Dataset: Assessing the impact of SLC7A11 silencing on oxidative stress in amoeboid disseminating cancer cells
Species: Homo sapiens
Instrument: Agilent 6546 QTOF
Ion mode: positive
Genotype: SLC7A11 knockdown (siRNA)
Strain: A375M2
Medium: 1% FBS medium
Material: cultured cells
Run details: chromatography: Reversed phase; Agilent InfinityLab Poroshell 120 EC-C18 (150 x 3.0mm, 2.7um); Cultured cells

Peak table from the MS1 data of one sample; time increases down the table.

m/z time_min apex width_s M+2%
626.769 7.68 6.7e3 50 -
397.206 7.68 6.4e3 11 -
190.025 7.68 4.7e3 7 -
218.054 7.69 1.2e4 4 -
118.946 7.69 7.3e3 38 -
246.933 7.71 1.4e4 70 -
198.073 7.71 7.6e3 8 -
282.892 7.71 7.6e3 136 -
109.942 7.73 8.7e3 33 -
176.979 7.73 5.9e3 40 -
497.165 7.73 4.7e3 4 -
396.884 7.74 6.7e3 19 -
279.064 7.74 5.0e3 12 -
196.916 7.76 1.2e4 23 -
379.232 7.76 5.8e3 9 -
325.185 7.78 1.0e4 9 -
155.080 7.78 5.9e3 9 -
325.069 7.79 5.0e3 13 -
632.787 7.81 5.7e3 36 -
307.098 7.83 7.3e3 5 -
148.075 7.83 6.2e3 11 -
385.999 7.83 4.9e3 10 -
213.122 7.84 2.4e4 12 -
142.085 7.84 2.2e4 10 -
285.081 7.84 1.7e4 12 -
167.081 7.84 1.6e4 12 -
455.027 7.84 1.6e4 12 -
196.124 7.84 1.6e4 8 -
169.133 7.84 1.3e4 12 -
188.067 7.84 1.2e4 11 -
210.049 7.84 1.2e4 12 -
401.976 7.84 1.2e4 11 -
165.030 7.84 1.0e4 6 -
503.208 7.84 8.0e3 6 -
477.008 7.84 7.6e3 13 -
364.018 7.84 7.6e3 11 -
153.101 7.84 7.1e3 11 -
266.111 7.84 6.2e3 12 -
577.939 7.84 5.8e3 12 -
555.959 7.84 5.6e3 7 -
101.038 7.84 5.3e3 11 -
630.990 7.84 5.2e3 13 -
652.968 7.84 4.8e3 12 -
279.073 7.84 4.8e3 11 -
117.057 7.84 4.8e3 12 -
144.065 7.84 4.7e3 15 -
121.064 7.86 2.1e4 12 -
279.070 7.86 7.9e3 6 -
264.114 7.86 6.1e3 9 -
218.054 7.86 5.7e3 9 -
604.799 7.86 4.5e3 9 -
485.356 7.88 1.0e4 6 -
423.958 7.88 6.6e3 11 -
417.942 7.88 6.6e3 11 -
243.169 7.88 4.6e3 7 -
214.927 7.89 1.6e4 15 -
468.279 7.89 1.4e4 5 -
126.936 7.89 1.3e4 38 -
313.222 7.89 7.1e3 5 -
200.090 7.89 6.4e3 10 -
465.162 7.89 5.7e3 7 -
261.089 7.91 8.1e3 12 -
449.222 7.91 5.0e3 7 -
376.129 7.93 8.0e3 11 -
104.049 7.94 6.0e3 11 -
245.185 7.94 5.6e3 8 -
243.113 7.96 1.8e4 12 -
258.072 7.96 1.7e4 10 -
204.037 7.96 1.2e4 14 -
477.173 7.96 1.2e4 5 -
631.969 7.96 9.3e3 8 -
471.974 7.96 9.0e3 8 -
224.088 7.96 7.6e3 5 -
440.042 7.96 6.9e3 8 -
418.050 7.96 6.8e3 8 -
653.952 7.96 6.5e3 7 -
483.189 7.96 6.0e3 3 -
423.142 7.96 5.5e3 4 -
418.061 7.96 4.6e3 6 -
653.136 7.96 4.6e3 7 -
456.008 7.98 1.9e4 8 -
609.989 7.98 1.1e4 8 -
256.153 7.98 8.8e3 6 -
440.032 7.98 5.9e3 5 -
647.936 7.98 5.3e3 9 -
174.148 7.99 1.3e4 8 -
357.974 7.99 1.1e4 12 -
128.001 7.99 1.1e4 8 -
496.166 7.99 9.1e3 5 -
343.986 7.99 9.1e3 12 -
477.991 7.99 6.4e3 7 -
462.023 7.99 5.2e3 7 -
341.912 7.99 4.7e3 7 -
277.123 8.01 5.5e3 9 -
198.464 8.01 4.5e3 13 -
465.125 8.03 6.8e3 11 -
127.058 8.03 6.8e3 4 -
675.933 8.03 6.1e3 7 -
198.961 8.03 5.0e3 36 -
113.070 8.04 1.9e4 5 -
